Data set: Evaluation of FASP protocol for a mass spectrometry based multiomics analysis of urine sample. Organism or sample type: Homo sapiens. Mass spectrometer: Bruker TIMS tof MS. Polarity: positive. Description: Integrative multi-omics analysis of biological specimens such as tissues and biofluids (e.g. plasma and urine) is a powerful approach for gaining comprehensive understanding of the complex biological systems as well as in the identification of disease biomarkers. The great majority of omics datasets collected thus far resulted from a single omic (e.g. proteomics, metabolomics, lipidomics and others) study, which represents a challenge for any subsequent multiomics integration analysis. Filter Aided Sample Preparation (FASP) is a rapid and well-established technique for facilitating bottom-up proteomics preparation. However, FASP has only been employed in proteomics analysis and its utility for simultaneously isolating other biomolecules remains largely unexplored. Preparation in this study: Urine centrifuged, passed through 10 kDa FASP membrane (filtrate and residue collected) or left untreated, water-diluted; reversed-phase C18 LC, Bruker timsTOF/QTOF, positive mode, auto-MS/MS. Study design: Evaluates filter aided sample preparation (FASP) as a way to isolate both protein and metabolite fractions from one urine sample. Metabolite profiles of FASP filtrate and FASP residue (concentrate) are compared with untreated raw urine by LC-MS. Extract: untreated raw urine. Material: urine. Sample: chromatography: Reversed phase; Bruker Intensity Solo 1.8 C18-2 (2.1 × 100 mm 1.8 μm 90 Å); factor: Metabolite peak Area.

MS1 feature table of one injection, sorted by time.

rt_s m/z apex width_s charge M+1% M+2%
584 237.145 5.7e3 10 - - -
584 413.174 5.0e3 10 1 25 -
584 219.171 4.0e3 9 - - -
584 297.216 1.8e3 10 - - -
585 547.136 8.0e3 9 1 38 -
585 180.099 3.8e3 8 1 19 -
585 428.309 1.9e3 5 1 43 -
585 306.132 4.2e3 5 1 14 -
585 557.118 3.8e3 5 1 35 -
585 288.121 2.6e3 6 1 32 -
585 260.127 2.4e3 5 - - -
585 496.156 2.1e3 4 1 28 -
586 328.114 2.9e3 6 - - -
586 602.290 8.3e3 8 1 40 14
586 439.187 3.0e3 17 - - -
586 403.224 2.8e3 12 - - -
586 478.164 2.2e3 10 - - -
586 146.024 2.0e3 9 - - -
587 480.214 9.2e3 5 - - -
587 160.131 4.4e3 7 - - -
587 529.286 2.9e3 6 1 33 -
587 55.053 2.3e3 8 - - -
587 204.083 6.4e3 9 - - -
587 625.332 3.2e3 8 - - -
587 453.202 2.9e3 10 1 32 -
588 318.168 4.0e3 7 - - -
589 303.174 2.3e3 9 - - -
590 492.215 3.5e3 9 - - -
590 239.160 3.0e3 14 - - -
590 184.130 2.0e3 4 - - -
591 114.126 5.0e3 8 1 11 -
591 156.136 4.3e3 7 1 17 -
591 397.106 3.0e3 9 - - -
591 221.077 2.0e3 10 - - -
591 202.141 6.8e3 8 - - -
591 534.319 4.4e3 8 1 34 12
591 224.122 4.1e3 8 1 21 -
591 285.180 2.1e3 8 - - -
592 276.195 4.2e3 4 1 19 -
592 325.243 1.7e3 7 - - -
